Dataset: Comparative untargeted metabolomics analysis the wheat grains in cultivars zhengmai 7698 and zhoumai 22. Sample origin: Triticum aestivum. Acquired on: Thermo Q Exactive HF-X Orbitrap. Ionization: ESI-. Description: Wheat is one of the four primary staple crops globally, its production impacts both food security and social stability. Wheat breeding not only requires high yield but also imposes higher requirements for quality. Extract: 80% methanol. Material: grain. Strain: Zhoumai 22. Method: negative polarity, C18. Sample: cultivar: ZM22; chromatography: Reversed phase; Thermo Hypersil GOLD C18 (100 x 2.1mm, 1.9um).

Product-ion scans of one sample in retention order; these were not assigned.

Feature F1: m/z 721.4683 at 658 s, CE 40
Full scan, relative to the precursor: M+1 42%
[301.0529, 303], [300.9915, 999], [255.2368, 750], [221.7561, 487], [207.1053, 278]
[200.8068, 308], [199.9529, 247], [192.7748, 274], [152.9963, 337], [127.0058, 271]
[78.9586, 535], [54.0751, 248]

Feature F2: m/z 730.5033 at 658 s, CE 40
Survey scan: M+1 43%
[730.5134, 410], [711.3962, 360], [696.8020, 172], [432.7171, 192], [301.0159, 361]
[300.9740, 879], [271.2300, 267], [255.2334, 999], [152.9970, 532], [78.9585, 443]

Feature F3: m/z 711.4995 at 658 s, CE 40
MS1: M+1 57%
[526.5254, 181], [301.0071, 999], [300.9654, 412], [281.2527, 801], [279.2364, 759]
[226.0529, 185], [218.9913, 220], [78.9584, 228], [57.0458, 190]

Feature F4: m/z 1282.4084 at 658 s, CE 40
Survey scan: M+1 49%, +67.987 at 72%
[1230.7169, 76], [929.7029, 86], [892.5608, 74], [301.0080, 148], [214.1148, 207]
[214.0891, 999]

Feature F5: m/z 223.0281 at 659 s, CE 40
[223.0281, 999], [206.9970, 41], [202.9955, 8], [182.9888, 7], [149.0087, 74]
[116.9955, 6], [112.9856, 9], [93.0003, 24], [74.9896, 75]

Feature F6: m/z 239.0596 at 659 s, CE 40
[223.0282, 999], [223.0049, 36], [222.9930, 23], [149.0105, 31], [112.9855, 27]
[102.9558, 373], [91.0210, 74], [74.9897, 52]

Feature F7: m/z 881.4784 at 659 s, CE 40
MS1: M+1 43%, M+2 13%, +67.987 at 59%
[760.0245, 160], [710.0194, 457], [301.0084, 999], [300.9649, 489], [293.3673, 193]
[213.0023, 151], [178.0934, 147], [148.8241, 146], [122.8326, 151], [72.9409, 136]

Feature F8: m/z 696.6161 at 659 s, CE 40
[434.2457, 77], [433.2410, 70], [416.2284, 333], [415.2249, 264], [397.3766, 159]
[392.3932, 67], [372.2813, 82], [351.3617, 268], [300.9848, 325], [280.2364, 723]
[279.2332, 999], [255.2360, 114], [253.2191, 64], [204.2302, 48], [153.9992, 55]
[152.9949, 731], [146.8282, 46], [96.9694, 103], [78.9579, 804]

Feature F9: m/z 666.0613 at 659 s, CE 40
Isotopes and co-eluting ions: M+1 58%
[666.0706, 304], [366.5652, 120], [300.9877, 999], [116.6940, 108], [62.5376, 249]
[62.5341, 162], [59.8651, 104]

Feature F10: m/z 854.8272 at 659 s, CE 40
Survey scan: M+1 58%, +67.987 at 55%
[712.0969, 190], [532.3251, 97], [300.9950, 999], [61.0703, 77]

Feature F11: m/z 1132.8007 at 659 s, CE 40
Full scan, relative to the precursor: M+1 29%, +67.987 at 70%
[1043.1370, 316], [644.2461, 251], [443.6961, 271], [385.8135, 229], [301.0278, 353]
[300.9765, 999], [279.0401, 237], [221.7685, 232], [221.7443, 524], [145.8836, 231]
[114.0641, 208]

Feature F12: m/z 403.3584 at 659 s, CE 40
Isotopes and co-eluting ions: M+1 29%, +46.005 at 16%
[403.3584, 999], [361.3478, 52], [359.3722, 7], [301.0039, 18], [300.9616, 6]
[198.9332, 6], [130.9430, 15], [115.9205, 7], [81.0334, 14], [79.0547, 6]

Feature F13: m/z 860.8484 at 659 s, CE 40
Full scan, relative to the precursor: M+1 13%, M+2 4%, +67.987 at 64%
[465.0927, 507], [300.9960, 999], [281.2410, 609], [171.1586, 469]

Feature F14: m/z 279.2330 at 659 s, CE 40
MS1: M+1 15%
[279.2332, 999], [259.0036, 10], [238.9969, 15], [218.9897, 7]

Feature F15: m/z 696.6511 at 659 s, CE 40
[696.6599, 877], [690.9882, 54], [434.2456, 97], [433.2378, 80], [416.2285, 444]
[415.2255, 287], [397.3743, 171], [379.3656, 70], [351.3629, 244], [300.9839, 202]
[280.2365, 778], [279.2329, 999], [267.2372, 71], [255.2355, 113], [253.2224, 60]
[248.0269, 56], [214.2657, 712], [153.9992, 66], [152.9950, 776], [118.0513, 60]
[96.9690, 105], [78.9579, 958]

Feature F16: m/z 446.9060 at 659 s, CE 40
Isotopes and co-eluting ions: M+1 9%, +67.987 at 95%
[310.9316, 47], [301.0027, 123], [300.9623, 48], [254.9297, 25], [242.9429, 463]
[174.9555, 999], [146.9604, 457], [128.1715, 21], [118.9662, 31]

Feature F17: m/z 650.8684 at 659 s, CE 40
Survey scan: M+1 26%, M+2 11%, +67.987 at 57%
[378.3484, 128], [300.9917, 999], [186.9599, 136], [104.9106, 112]

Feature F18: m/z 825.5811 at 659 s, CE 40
[711.5609, 496], [642.8095, 173], [301.0091, 999], [300.9657, 614]

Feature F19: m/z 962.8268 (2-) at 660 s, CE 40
[715.1942, 402], [465.8734, 138], [301.0202, 281], [300.9768, 999], [279.2335, 294]
[276.1141, 95], [255.2336, 167]

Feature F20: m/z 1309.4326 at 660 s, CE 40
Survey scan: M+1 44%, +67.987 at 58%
[715.2861, 350], [715.0461, 254], [538.2976, 254], [301.0188, 999], [300.9547, 859]
[300.8988, 210], [281.7054, 204], [221.7667, 234], [221.7434, 412], [191.9691, 227]
[169.1180, 199]

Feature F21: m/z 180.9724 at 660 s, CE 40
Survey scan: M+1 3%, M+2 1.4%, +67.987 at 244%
[149.0089, 27], [112.9846, 999]

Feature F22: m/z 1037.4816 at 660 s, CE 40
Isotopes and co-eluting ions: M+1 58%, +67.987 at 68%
[1027.1019, 217], [833.5347, 831], [833.3453, 228], [387.1269, 270], [300.9904, 906]
[214.7561, 999], [143.1665, 206]

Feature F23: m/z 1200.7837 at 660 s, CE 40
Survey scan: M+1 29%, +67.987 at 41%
[992.9124, 185], [712.2695, 466], [658.5317, 194], [301.0122, 999], [300.9685, 942]
[98.8877, 173]

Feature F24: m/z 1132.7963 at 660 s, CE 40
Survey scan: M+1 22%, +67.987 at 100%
[710.3656, 451], [452.0499, 274], [448.5100, 214], [301.0149, 713], [300.9715, 999]
[146.0585, 256]

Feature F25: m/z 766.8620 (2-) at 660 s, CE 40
[761.9457, 379], [507.0382, 310], [301.0245, 436], [300.9726, 837], [279.2325, 999]
[255.2329, 382], [221.7461, 658], [221.7251, 604], [152.9951, 327], [149.9771, 301]
[125.5472, 293], [123.8990, 275]

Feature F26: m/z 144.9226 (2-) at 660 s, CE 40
[273.0267, 402], [178.3665, 393], [152.6016, 413], [71.4099, 367], [62.5369, 440]
[62.5338, 999]

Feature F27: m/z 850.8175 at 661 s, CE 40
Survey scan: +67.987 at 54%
[710.1579, 274], [320.1067, 138], [301.0223, 197], [300.9815, 999]

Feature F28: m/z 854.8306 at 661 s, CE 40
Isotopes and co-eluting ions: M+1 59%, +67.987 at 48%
[710.2608, 412], [416.9089, 241], [363.2896, 260], [301.0093, 999], [300.9676, 530]
[86.8802, 201]

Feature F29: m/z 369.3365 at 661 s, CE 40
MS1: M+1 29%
[369.3379, 999], [348.9944, 60], [328.9880, 66], [323.3376, 78], [300.9926, 99]
[232.9163, 60], [215.1187, 69], [215.0822, 268], [215.0496, 55], [164.9287, 171]
[136.9329, 60], [91.9999, 54], [86.0257, 58]

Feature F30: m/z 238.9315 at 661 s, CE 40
[223.0282, 999], [223.0050, 41], [222.9929, 34], [206.9996, 28], [149.0104, 28]
[112.9845, 35], [102.9557, 414], [91.0211, 67], [74.9897, 55]

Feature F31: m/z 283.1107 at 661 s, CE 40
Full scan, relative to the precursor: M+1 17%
[283.1105, 999], [268.0908, 25], [267.0791, 106], [216.9902, 10], [214.9941, 13]
[202.9937, 9], [166.9951, 10]

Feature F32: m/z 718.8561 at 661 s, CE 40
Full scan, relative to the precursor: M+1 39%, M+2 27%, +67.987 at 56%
[710.6682, 373], [389.4037, 211], [301.0083, 999], [300.9666, 466], [152.9980, 225]
[129.1296, 252]

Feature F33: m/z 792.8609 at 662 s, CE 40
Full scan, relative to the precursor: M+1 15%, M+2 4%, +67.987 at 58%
[710.1593, 371], [629.2382, 164], [316.9514, 143], [300.9808, 999], [274.3352, 142]
[188.9327, 148], [186.0862, 150], [112.9851, 201]

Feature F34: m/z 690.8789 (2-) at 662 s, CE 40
[973.2458, 152], [709.8044, 221], [300.9849, 999], [224.6861, 127], [177.0608, 133]
[148.2911, 135], [120.1632, 148], [96.4691, 150]

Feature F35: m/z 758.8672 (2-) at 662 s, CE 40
[465.5995, 190], [301.0070, 390], [300.9741, 289], [279.4669, 205], [216.2877, 894]
[216.2609, 999], [165.9143, 218], [152.4218, 213], [134.7709, 199]

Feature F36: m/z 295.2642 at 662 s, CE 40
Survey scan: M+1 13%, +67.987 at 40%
[295.2635, 999], [277.2189, 20], [274.9962, 20], [234.0257, 14], [226.9917, 20]
[226.9656, 115], [159.1541, 18], [158.9778, 538], [156.0263, 17], [130.9825, 262]
[114.9876, 87], [102.9884, 44], [86.9930, 28]

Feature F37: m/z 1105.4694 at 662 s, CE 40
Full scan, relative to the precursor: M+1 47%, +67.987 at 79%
[1054.4026, 210], [833.5312, 378], [709.7680, 283], [301.0063, 999], [279.2371, 208]
[237.0599, 199], [197.1001, 181]

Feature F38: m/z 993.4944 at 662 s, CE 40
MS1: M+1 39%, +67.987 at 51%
[452.2548, 256], [301.0255, 436], [300.9757, 999], [221.7632, 369], [221.7415, 533]
[194.1641, 216], [94.9106, 238], [94.8656, 205]

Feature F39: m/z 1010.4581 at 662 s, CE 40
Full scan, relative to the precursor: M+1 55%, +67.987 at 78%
[880.5715, 116], [738.5099, 236], [710.8705, 350], [492.8126, 134], [362.6570, 114]
[301.0008, 999], [279.2372, 295], [208.9780, 110], [152.9963, 144]

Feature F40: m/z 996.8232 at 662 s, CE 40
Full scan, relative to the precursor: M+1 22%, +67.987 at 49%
[667.9570, 98], [640.7006, 80], [346.2724, 86], [301.0215, 100], [300.9813, 229]
[215.1797, 999], [142.1475, 91]

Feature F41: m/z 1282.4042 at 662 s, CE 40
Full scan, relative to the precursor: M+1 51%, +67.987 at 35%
[796.4006, 219], [390.0078, 234], [300.9849, 999], [172.0851, 244]

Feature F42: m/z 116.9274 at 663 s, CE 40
[116.9289, 999], [105.4317, 113], [65.7945, 113], [62.5301, 334], [58.4260, 153]
[58.3201, 113]

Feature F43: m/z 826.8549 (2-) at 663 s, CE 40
[1600.5891, 119], [766.5363, 369], [711.6080, 199], [650.8143, 140], [646.6162, 157]
[361.7948, 116], [301.0222, 152], [300.9816, 999], [279.2335, 447], [277.2154, 136]
[180.3031, 109], [130.5253, 120], [114.4391, 108]

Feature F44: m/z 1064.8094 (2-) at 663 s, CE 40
[1147.1799, 128], [792.2664, 126], [742.0345, 126], [543.3540, 161], [301.0070, 370]
[300.9661, 293], [279.2343, 150], [256.9659, 133], [242.7658, 124], [214.1826, 863]
[214.1559, 999], [203.1360, 143], [164.6618, 123], [159.4208, 143], [159.4028, 137]

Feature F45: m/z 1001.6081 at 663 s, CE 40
[841.8779, 50], [710.1580, 91], [677.1115, 56], [517.9650, 48], [301.0100, 190]
[300.9653, 146], [280.2366, 434], [279.2330, 999], [205.7953, 46], [181.7792, 42]
[129.9857, 46], [78.9580, 208]

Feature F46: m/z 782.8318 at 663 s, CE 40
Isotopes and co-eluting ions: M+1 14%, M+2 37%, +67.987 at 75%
[755.0492, 99], [651.2055, 100], [628.0861, 102], [512.2133, 93], [301.0157, 104]
[300.9827, 208], [297.2555, 86], [270.0644, 110], [215.9418, 999]

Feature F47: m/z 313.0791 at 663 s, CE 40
[300.9981, 310], [286.9742, 45], [264.9893, 55], [229.2384, 54], [93.0009, 84]
[91.0209, 999], [74.9902, 157], [51.9605, 44]

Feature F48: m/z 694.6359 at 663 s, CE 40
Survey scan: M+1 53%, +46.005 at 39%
[694.6393, 999], [351.3665, 331], [301.0059, 475], [300.9439, 243], [255.9945, 183]
[221.7512, 323], [113.1476, 186], [86.9681, 156], [52.0207, 169]

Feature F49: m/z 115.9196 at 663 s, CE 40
[115.9197, 999], [99.9253, 325], [91.6043, 119], [73.2773, 111], [71.1484, 120]
[62.5014, 173], [62.4985, 124], [62.4260, 110], [52.2894, 108]

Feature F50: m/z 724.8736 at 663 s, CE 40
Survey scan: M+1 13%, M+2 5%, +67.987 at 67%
[399.6839, 450], [399.2386, 418], [385.1878, 424], [343.7508, 368], [316.9517, 620]
[300.9757, 632], [248.9622, 478], [112.9854, 999]

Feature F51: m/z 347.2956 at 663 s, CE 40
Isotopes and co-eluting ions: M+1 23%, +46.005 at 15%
[347.2958, 999], [305.2854, 68], [303.3058, 14], [300.9858, 24], [279.2337, 13]
[122.0376, 9], [81.0333, 16]

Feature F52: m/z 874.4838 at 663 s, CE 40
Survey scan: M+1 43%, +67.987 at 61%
[710.1762, 446], [300.9794, 999], [279.2361, 333], [167.1356, 138], [79.8907, 131]

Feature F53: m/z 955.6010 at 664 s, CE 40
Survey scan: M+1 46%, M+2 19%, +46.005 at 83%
[765.9764, 136], [710.2732, 281], [324.9859, 146], [309.0009, 133], [300.9862, 999]
[295.2312, 396], [279.2338, 164], [147.0560, 135]

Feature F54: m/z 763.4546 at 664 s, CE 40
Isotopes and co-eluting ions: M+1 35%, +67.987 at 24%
[695.4835, 82], [415.2324, 106], [301.0013, 265], [279.2367, 280], [229.1645, 90]
[223.8036, 89], [214.8025, 999], [152.9968, 122], [143.9333, 67], [86.8775, 68]
[78.9587, 107], [60.9798, 76]

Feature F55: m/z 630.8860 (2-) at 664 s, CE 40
[1028.3535, 549], [971.5908, 517], [530.4291, 491], [500.8837, 629], [416.4128, 521]
[301.0138, 545], [300.9703, 999], [282.0378, 445], [276.1208, 447], [221.7664, 545]
[221.7418, 999], [221.7211, 771], [137.2263, 533], [134.2848, 436], [110.8208, 421]

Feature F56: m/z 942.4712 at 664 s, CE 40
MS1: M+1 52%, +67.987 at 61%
[738.5197, 999], [714.8301, 314], [301.0097, 313], [300.9786, 412], [279.2370, 714]
[239.0476, 253], [78.9587, 261]

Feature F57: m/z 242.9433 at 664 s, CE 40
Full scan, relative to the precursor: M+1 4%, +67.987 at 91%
[174.9555, 999], [160.9779, 33], [146.9604, 735], [118.9654, 140]

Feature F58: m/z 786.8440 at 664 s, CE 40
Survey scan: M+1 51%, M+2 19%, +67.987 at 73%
[781.3270, 231], [711.3033, 180], [300.9732, 284], [260.0141, 187], [218.0049, 999]
[217.9797, 362], [190.1400, 183], [165.1523, 192]

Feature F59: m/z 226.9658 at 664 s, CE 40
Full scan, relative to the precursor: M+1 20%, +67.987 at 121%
[206.9897, 70], [187.0005, 27], [181.0723, 54], [178.9936, 48], [170.1969, 28]
[162.9996, 60], [158.9777, 999], [142.9928, 54], [140.9965, 35], [130.9826, 766]
[114.9876, 157], [102.9878, 124], [92.8745, 30], [86.9936, 69], [70.9983, 42]

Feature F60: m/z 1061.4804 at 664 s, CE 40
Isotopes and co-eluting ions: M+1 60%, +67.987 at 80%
[710.2708, 180], [557.2874, 168], [478.5537, 149], [363.2561, 146], [300.9828, 999]
[263.7991, 150], [99.0906, 149]

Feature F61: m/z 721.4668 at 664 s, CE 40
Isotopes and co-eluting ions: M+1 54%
[721.4705, 290], [710.2942, 291], [710.1724, 193], [483.0913, 139], [385.7914, 144]
[301.0044, 999], [300.9628, 291], [255.2356, 341], [194.2206, 152], [152.9960, 317]
[78.9587, 438]

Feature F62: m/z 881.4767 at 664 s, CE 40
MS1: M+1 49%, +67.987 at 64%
[512.3802, 236], [437.8492, 225], [302.9051, 197], [300.9913, 999], [247.9581, 244]
[221.7425, 428], [163.1179, 226], [124.9787, 202]

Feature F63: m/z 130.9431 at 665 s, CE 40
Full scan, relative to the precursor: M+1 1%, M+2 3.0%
[112.0554, 907], [84.0809, 879], [79.0303, 999], [58.0437, 747]
